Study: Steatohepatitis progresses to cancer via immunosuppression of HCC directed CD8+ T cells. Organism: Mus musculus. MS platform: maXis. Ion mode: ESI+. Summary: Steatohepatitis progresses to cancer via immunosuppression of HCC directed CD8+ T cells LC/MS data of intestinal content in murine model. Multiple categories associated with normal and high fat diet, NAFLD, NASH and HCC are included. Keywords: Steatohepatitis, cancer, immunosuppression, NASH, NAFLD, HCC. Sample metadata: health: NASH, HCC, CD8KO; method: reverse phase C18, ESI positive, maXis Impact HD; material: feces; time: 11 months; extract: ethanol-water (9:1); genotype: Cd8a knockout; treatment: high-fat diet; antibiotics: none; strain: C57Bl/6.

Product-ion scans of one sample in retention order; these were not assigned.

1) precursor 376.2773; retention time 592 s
Large, over 20%: 339.222; 376.276
Small, up to 20%: 81.070; 97.100; 131.006; 151.151; 223.052; 265.254; 340.226; 357.232

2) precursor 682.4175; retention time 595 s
Large, over 20%: 144.104; 203.116; 243.148; 392.278; 393.287; 682.416
Small, up to 20%: 242.140; 268.158; 394.293; 663.454

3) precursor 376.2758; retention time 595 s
Large, over 20%: 244.157; 265.249; 339.224; 357.231; 357.297; 376.276
Small, up to 20%: 83.084; 109.102; 131.004; 340.227

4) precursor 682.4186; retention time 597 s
Large, over 20%: 144.104; 203.118; 243.149; 393.289; 682.416
Small, up to 20%: 184.076; 244.157; 392.281; 394.293; 663.460

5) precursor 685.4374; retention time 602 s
Large, over 20%: 243.148; 393.287; 682.420; 683.421; 685.437
Small, up to 20%: 144.102; 203.117; 242.140; 268.154; 392.283

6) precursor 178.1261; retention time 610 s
Large, over 20%: 119.048; 178.127
Small, up to 20%: 75.004; 137.111; 160.088; 175.028

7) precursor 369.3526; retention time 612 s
Large, over 20%: 81.069; 109.103; 161.137; 203.186; 258.236; 369.352
Small, up to 20%: 147.123; 189.158; 313.304; 327.699

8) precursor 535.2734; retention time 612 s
Large, over 20%: 535.274
Small, up to 20%: 142.028; 282.284; 338.214; 419.232; 433.232; 463.284; 476.252; 477.258; 533.372

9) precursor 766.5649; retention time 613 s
Large, over 20%: 126.023; 184.075; 462.269; 480.280; 481.282; 498.286; 763.605
Small, up to 20%: 185.079; 355.260; 762.573

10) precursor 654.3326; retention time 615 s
Large, over 20%: 337.027; 581.246; 637.310; 638.308
Small, up to 20%: 393.089; 394.093; 398.765; 525.183; 582.248; 639.308

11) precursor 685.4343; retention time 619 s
Large, over 20%: 685.438
Small, up to 20%: 144.100; 203.119; 243.150; 313.275; 395.299; 556.908; 683.346; 683.393; 683.465

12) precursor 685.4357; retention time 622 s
Large, over 20%: 685.437
Small, up to 20%: 203.118; 242.141; 243.146; 268.157; 369.290; 395.305; 504.296; 682.450; 683.494

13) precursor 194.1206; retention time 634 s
Large, over 20%: 194.121
Small, up to 20%: 95.088; 131.088; 135.044; 150.099; 177.068

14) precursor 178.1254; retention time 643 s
Large, over 20%: 178.123
Small, up to 20%: 91.048; 119.048

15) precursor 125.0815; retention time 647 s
Large, over 20%: 78.038; 83.061; 84.045; 84.960; 125.085
Small, up to 20%: 80.052

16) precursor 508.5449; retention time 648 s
Large, over 20%: 508.545
Small, up to 20%: 142.026; 147.115; 256.264; 259.141; 455.966; 471.414; 505.359; 506.333; 506.383

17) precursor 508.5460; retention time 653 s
Large, over 20%: 508.544
Small, up to 20%: 83.085; 116.107; 119.079; 135.121; 137.095; 256.263; 284.290; 312.369; 500.879

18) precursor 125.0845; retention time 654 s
Large, over 20%: 84.044

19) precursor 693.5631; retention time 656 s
Large, over 20%: 551.503; 693.562
Small, up to 20%: 111.117; 118.088; 140.072; 184.075; 185.078; 332.286; 552.509; 691.526

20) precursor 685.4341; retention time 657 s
Large, over 20%: 685.437
Small, up to 20%: 126.029; 132.104; 135.117; 159.118; 204.160; 496.304; 549.504; 612.702; 665.467

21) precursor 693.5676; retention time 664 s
Large, over 20%: 693.565
Small, up to 20%: 184.070; 401.232; 410.963; 464.320; 551.502; 552.517; 607.378; 690.553; 691.466

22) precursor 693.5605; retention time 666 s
Large, over 20%: 693.566
Small, up to 20%: 175.137; 177.111; 184.076; 215.157; 299.268; 355.259; 551.503; 552.513; 691.523

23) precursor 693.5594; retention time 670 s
Large, over 20%: 551.505; 693.566
Small, up to 20%: 239.234; 283.265; 353.264; 355.265; 552.511; 690.546; 691.492; 691.536

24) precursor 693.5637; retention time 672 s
Large, over 20%: 551.509; 693.566
Small, up to 20%: 95.089; 151.150; 184.075; 353.267; 355.269; 537.486; 552.513; 691.518

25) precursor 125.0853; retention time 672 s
Large, over 20%: 106.029; 110.953

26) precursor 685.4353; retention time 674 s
Large, over 20%: 685.434
Small, up to 20%: 117.089; 184.074; 185.140; 311.266; 337.243; 355.255; 608.391; 665.453; 683.496

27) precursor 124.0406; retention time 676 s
Large, over 20%: 124.040
Small, up to 20%: 115.846

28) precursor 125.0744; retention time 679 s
Large, over 20%: 78.033; 84.045

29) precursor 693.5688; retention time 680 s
Large, over 20%: 693.567
Small, up to 20%: 184.073; 353.269; 355.269; 551.504; 552.510; 554.513; 690.480; 690.552; 691.481

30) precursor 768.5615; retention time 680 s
Large, over 20%: 184.076; 627.536; 766.575
Small, up to 20%: 125.001; 185.081; 341.308; 480.276; 628.540; 709.514; 768.569

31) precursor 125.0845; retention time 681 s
Large, over 20%: 84.065; 125.084
Small, up to 20%: 83.060; 85.060; 96.053; 110.088; 116.971

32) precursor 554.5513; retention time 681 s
Large, over 20%: 300.292; 554.553
Small, up to 20%: 264.272; 282.287; 284.297; 298.311; 428.348; 429.355; 543.383; 552.487

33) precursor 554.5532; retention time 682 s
Large, over 20%: 300.292; 554.554
Small, up to 20%: 270.281; 282.283; 286.270; 296.297; 328.322; 337.211; 428.352; 552.379

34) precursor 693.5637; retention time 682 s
Large, over 20%: 693.565
Small, up to 20%: 299.262; 300.292; 313.280; 353.270; 551.505; 552.507; 690.552; 691.508; 691.545

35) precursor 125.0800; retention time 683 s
Large, over 20%: 115.963; 116.974; 117.977

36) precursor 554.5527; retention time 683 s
Large, over 20%: 300.293; 554.551
Small, up to 20%: 81.068; 95.085; 275.161; 282.281; 298.311; 421.289; 500.346; 552.427

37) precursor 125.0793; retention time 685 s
Large, over 20%: 125.081
Small, up to 20%: 83.062; 83.082; 117.961

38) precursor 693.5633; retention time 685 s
Large, over 20%: 551.505; 693.562
Small, up to 20%: 184.072; 355.263; 552.517; 554.514; 690.500; 691.449; 691.499; 691.549

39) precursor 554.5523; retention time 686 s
Large, over 20%: 300.293; 554.551
Small, up to 20%: 275.162; 282.281; 284.294; 286.279; 298.319; 308.334; 430.371; 552.534

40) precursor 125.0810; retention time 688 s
Large, over 20%: 84.043; 116.973; 118.970; 125.081

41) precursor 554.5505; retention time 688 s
Large, over 20%: 554.552
Small, up to 20%: 268.266; 271.284; 282.281; 283.288; 286.280; 300.291; 415.751; 536.544; 551.631

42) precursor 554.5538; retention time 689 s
Large, over 20%: 554.552
Small, up to 20%: 123.120; 140.992; 264.271; 275.231; 282.285; 300.293; 535.501; 541.460; 551.509

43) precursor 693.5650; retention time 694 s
Large, over 20%: 184.076; 551.505; 552.510; 693.560
Small, up to 20%: 185.084; 239.244; 268.269; 553.510; 691.455; 691.562

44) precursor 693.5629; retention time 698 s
Large, over 20%: 184.077; 551.509; 552.509; 693.565
Small, up to 20%: 185.080; 233.178; 355.271; 690.542; 691.528; 691.597

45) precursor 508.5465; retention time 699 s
Large, over 20%: 508.547
Small, up to 20%: 86.099; 137.098; 160.950; 256.267; 257.275; 284.294; 285.301; 506.464; 506.579

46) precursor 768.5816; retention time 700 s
Large, over 20%: 184.075; 768.586
Small, up to 20%: 125.000; 146.982; 185.079; 341.308; 480.280; 627.537; 628.537; 766.575

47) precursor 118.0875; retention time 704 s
Large, over 20%: 118.087
Small, up to 20%: 100.075

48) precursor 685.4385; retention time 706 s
Large, over 20%: 643.295; 685.432
Small, up to 20%: 184.075; 338.171; 644.229; 644.305; 645.331; 668.519; 682.528; 683.520

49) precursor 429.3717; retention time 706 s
Large, over 20%: 429.372
Small, up to 20%: 111.125; 137.063; 163.015; 201.945; 231.188; 231.225; 233.236; 327.305; 396.258

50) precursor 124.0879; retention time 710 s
Large, over 20%: 124.087
Small, up to 20%: 83.060

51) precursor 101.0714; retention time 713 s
Large, over 20%: 101.072
Small, up to 20%: 100.075; 100.103; 100.293; 100.580

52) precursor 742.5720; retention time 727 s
Large, over 20%: 184.076
Small, up to 20%: 125.002; 185.080; 603.536; 604.540; 740.553; 742.571

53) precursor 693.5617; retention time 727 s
Large, over 20%: 184.076; 693.562
Small, up to 20%: 99.082; 166.130; 175.136; 185.077; 551.509; 552.515; 690.550; 691.509

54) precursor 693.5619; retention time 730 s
Large, over 20%: 184.075; 693.565
Small, up to 20%: 137.109; 167.129; 185.076; 552.510; 563.374; 690.571; 691.447; 691.498

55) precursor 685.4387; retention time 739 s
Large, over 20%: 685.439
Small, up to 20%: 192.071; 233.178; 313.281; 340.294; 610.404; 682.565; 682.608; 683.540; 683.589

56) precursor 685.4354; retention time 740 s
Large, over 20%: 685.437
Small, up to 20%: 174.065; 184.074; 311.256; 430.297; 547.471; 682.457; 682.592; 683.487; 683.545

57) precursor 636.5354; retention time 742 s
Large, over 20%: 636.535
Small, up to 20%: 415.364; 507.453; 525.461; 543.471; 572.537; 573.544; 633.503; 634.444; 634.512

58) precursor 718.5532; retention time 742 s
Large, over 20%: 184.075; 577.520; 718.562
Small, up to 20%: 185.077; 264.271; 265.253; 282.281; 536.501; 578.521; 698.566

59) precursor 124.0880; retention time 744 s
Large, over 20%: 124.088
Small, up to 20%: 108.060

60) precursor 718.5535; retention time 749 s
Large, over 20%: 184.074; 577.518; 578.519; 718.554
Small, up to 20%: 185.081; 264.269; 265.267; 536.515; 698.555; 716.559

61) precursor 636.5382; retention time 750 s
Large, over 20%: 636.533
Small, up to 20%: 179.178; 279.234; 395.350; 525.476; 543.480; 572.527; 572.555; 633.497; 634.472

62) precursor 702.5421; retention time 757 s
Large, over 20%: 184.076; 264.270; 313.275; 339.295; 340.299; 561.491; 561.527; 562.499; 562.538; 702.538

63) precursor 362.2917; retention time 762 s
Large, over 20%: 106.067
Small, up to 20%: 121.067; 184.031; 315.095; 316.273; 360.178; 362.287

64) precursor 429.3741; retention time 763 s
Large, over 20%: 165.093; 429.374
Small, up to 20%: 95.052; 138.100; 163.116; 191.112; 205.126; 323.206; 401.357; 427.360

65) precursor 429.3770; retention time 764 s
Large, over 20%: 137.103; 163.118; 165.093; 166.098; 177.094; 205.122; 219.137; 233.152
Small, up to 20%: 173.106; 252.135

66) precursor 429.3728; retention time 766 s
Large, over 20%: 85.100; 164.979; 165.093; 191.111; 201.132; 205.125; 305.065; 357.210; 401.343
Small, up to 20%: 153.073

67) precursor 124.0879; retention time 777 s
Large, over 20%: 124.042; 124.087
Small, up to 20%: 123.052; 123.091; 123.966

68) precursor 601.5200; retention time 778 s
Large, over 20%: 601.521
Small, up to 20%: 81.070; 107.085; 111.101; 332.286; 531.511; 598.528; 599.484; 599.525; 599.558

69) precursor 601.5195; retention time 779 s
Large, over 20%: 601.519
Small, up to 20%: 95.087; 123.117; 137.133; 161.134; 211.793; 265.252; 419.371; 598.487; 599.551

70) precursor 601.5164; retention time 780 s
Large, over 20%: 601.519
Small, up to 20%: 91.051; 97.098; 109.101; 121.100; 135.116; 263.242; 314.290; 347.302; 599.442

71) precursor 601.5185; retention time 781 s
Large, over 20%: 601.518
Small, up to 20%: 81.070; 83.087; 95.085; 109.099; 135.113; 137.134; 175.153; 263.240; 598.568

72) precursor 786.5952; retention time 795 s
Large, over 20%: 184.075; 786.597
Small, up to 20%: 125.000; 146.984; 185.076; 577.511; 599.491; 782.561; 783.567; 784.578

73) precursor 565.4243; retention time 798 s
Large, over 20%: 264.273; 282.280; 300.290; 544.505; 565.421
Small, up to 20%: 173.095; 270.282; 283.285; 310.313; 312.327

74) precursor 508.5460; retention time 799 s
Large, over 20%: 508.549
Small, up to 20%: 95.084; 172.182; 186.098; 256.263; 284.334; 505.211; 505.309; 505.520; 506.523

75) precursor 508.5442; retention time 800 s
Large, over 20%: 508.547
Small, up to 20%: 97.101; 111.117; 121.100; 222.764; 243.287; 256.266; 264.278; 284.295; 489.445

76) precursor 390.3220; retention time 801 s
Large, over 20%: 106.066
Small, up to 20%: 107.069; 233.013; 242.205; 373.268; 388.205; 388.311; 388.394

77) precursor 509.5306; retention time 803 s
Large, over 20%: 97.099; 109.102; 111.116; 125.133; 137.134; 284.293; 309.339; 318.794; 490.683; 507.511

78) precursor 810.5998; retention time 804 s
Large, over 20%: 184.075; 810.598
Small, up to 20%: 125.001; 185.078; 808.577

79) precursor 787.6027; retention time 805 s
Large, over 20%: 184.075
Small, up to 20%: 124.999; 146.981; 185.079; 724.498; 783.569; 784.570; 787.603

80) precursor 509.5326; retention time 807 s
Large, over 20%: 97.100; 125.130; 227.181; 254.285; 256.272; 282.281; 283.287; 506.533; 507.314; 507.509

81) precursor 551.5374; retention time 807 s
Large, over 20%: 83.088; 95.085; 121.101; 237.225; 312.255; 327.275; 330.267; 515.514; 533.535; 534.531

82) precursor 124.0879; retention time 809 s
Large, over 20%: 124.089
Small, up to 20%: 84.065

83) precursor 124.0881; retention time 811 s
Large, over 20%: 123.094; 124.042; 124.088
Small, up to 20%: 123.062

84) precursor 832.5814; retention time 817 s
Large, over 20%: 146.983; 184.075; 649.519; 773.504; 774.503; 832.576
Small, up to 20%: 341.313; 627.550; 650.523; 830.533

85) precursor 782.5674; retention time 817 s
Large, over 20%: 184.075; 782.563
Small, up to 20%: 146.983; 185.079; 577.519; 578.522; 599.496; 600.501; 723.492; 724.497

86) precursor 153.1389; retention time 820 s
Large, over 20%: 153.137
Small, up to 20%: 152.086; 152.119

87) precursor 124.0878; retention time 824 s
Large, over 20%: 124.089
Small, up to 20%: 83.060

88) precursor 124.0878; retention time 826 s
Large, over 20%: 124.088
Small, up to 20%: 84.054

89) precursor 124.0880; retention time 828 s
Large, over 20%: 124.040; 124.088
Small, up to 20%: 123.094; 123.966; 124.160

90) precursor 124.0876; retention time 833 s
Large, over 20%: 124.087
Small, up to 20%: 109.098

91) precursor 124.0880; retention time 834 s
Large, over 20%: 124.041; 124.087
Small, up to 20%: 123.052; 123.094; 124.114

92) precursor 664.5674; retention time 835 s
Large, over 20%: 664.569
Small, up to 20%: 148.193; 201.022; 593.516; 600.570; 631.464; 661.536; 662.451; 662.533; 662.764

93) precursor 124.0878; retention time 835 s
Large, over 20%: 124.041; 124.088
Small, up to 20%: 123.091

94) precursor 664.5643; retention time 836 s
Large, over 20%: 664.565
Small, up to 20%: 282.286; 305.975; 571.513; 600.571; 601.576; 661.446; 661.529; 662.539; 662.759

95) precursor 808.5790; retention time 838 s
Large, over 20%: 184.075; 808.581
Small, up to 20%: 86.098; 146.984; 185.080; 603.529; 625.515; 626.514; 749.503; 750.515

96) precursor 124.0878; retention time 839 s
Large, over 20%: 124.088
Small, up to 20%: 107.058

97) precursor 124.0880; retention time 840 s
Large, over 20%: 124.088
Small, up to 20%: 83.065

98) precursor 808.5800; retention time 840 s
Large, over 20%: 146.982; 184.076; 808.582
Small, up to 20%: 603.535; 604.542; 625.521; 626.517; 749.506; 750.514; 751.521

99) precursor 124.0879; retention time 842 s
Large, over 20%: 124.041; 124.087
Small, up to 20%: 123.090; 123.965

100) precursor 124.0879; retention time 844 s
Large, over 20%: 124.041; 124.087
Small, up to 20%: 123.094; 123.964

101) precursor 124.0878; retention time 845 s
Large, over 20%: 124.088
Small, up to 20%: 123.093; 123.963; 124.041; 124.114; 124.152

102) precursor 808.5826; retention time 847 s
Large, over 20%: 146.983; 184.076; 749.506; 808.588
Small, up to 20%: 86.095; 124.999; 603.542; 625.515; 626.523; 750.495

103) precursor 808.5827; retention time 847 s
Large, over 20%: 146.984; 184.075; 625.519; 808.583
Small, up to 20%: 125.001; 603.533; 604.539; 628.584; 749.505; 750.509

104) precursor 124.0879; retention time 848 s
Large, over 20%: 124.040; 124.088
Small, up to 20%: 123.055; 123.094; 123.963; 124.066

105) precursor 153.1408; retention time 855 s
Large, over 20%: 153.140
Small, up to 20%: 152.079; 152.123; 153.043; 153.115

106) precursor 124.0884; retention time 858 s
Large, over 20%: 124.089
Small, up to 20%: 123.095; 123.967; 124.042

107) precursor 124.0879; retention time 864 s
Large, over 20%: 124.088
Small, up to 20%: 107.061

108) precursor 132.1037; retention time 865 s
Large, over 20%: 86.094; 111.024; 132.105
Small, up to 20%: 99.511; 112.622; 118.355

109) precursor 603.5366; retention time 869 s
Large, over 20%: 603.532
Small, up to 20%: 81.070; 95.086; 135.118; 149.133; 179.178; 340.329; 581.498; 600.537; 601.541

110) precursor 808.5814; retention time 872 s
Large, over 20%: 146.983; 184.075; 808.583
Small, up to 20%: 86.097; 603.539; 604.538; 625.517; 626.520; 749.511; 750.513

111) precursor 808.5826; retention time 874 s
Large, over 20%: 146.984; 184.075; 625.519; 749.511; 808.583
Small, up to 20%: 86.097; 603.533; 626.522; 750.518; 751.514

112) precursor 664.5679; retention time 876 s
Large, over 20%: 664.569
Small, up to 20%: 263.165; 383.147; 432.383; 600.573; 601.579; 661.455; 661.531; 662.436; 662.535

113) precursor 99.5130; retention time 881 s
Large, over 20%: 87.989; 88.005; 97.010; 98.007
Small, up to 20%: 78.998; 87.004; 89.951

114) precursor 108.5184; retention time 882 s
Large, over 20%: 77.999; 86.010; 87.006; 95.012; 96.009; 98.015
Small, up to 20%: 85.020; 97.011; 98.948; 106.015

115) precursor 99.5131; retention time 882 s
Large, over 20%: 87.004; 97.010
Small, up to 20%: 79.000; 79.996; 88.005; 89.005; 92.949; 93.006; 96.013; 98.007

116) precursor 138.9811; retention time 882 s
Large, over 20%: 115.965; 116.973; 138.982
Small, up to 20%: 97.968; 98.972; 99.947; 117.963; 122.074; 124.027; 128.034

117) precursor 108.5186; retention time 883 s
Large, over 20%: 87.004; 96.010; 98.014
Small, up to 20%: 77.995; 82.983; 86.009; 93.007; 97.010; 104.990; 106.016

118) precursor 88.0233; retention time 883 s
Large, over 20%: 77.501; 77.997; 79.001
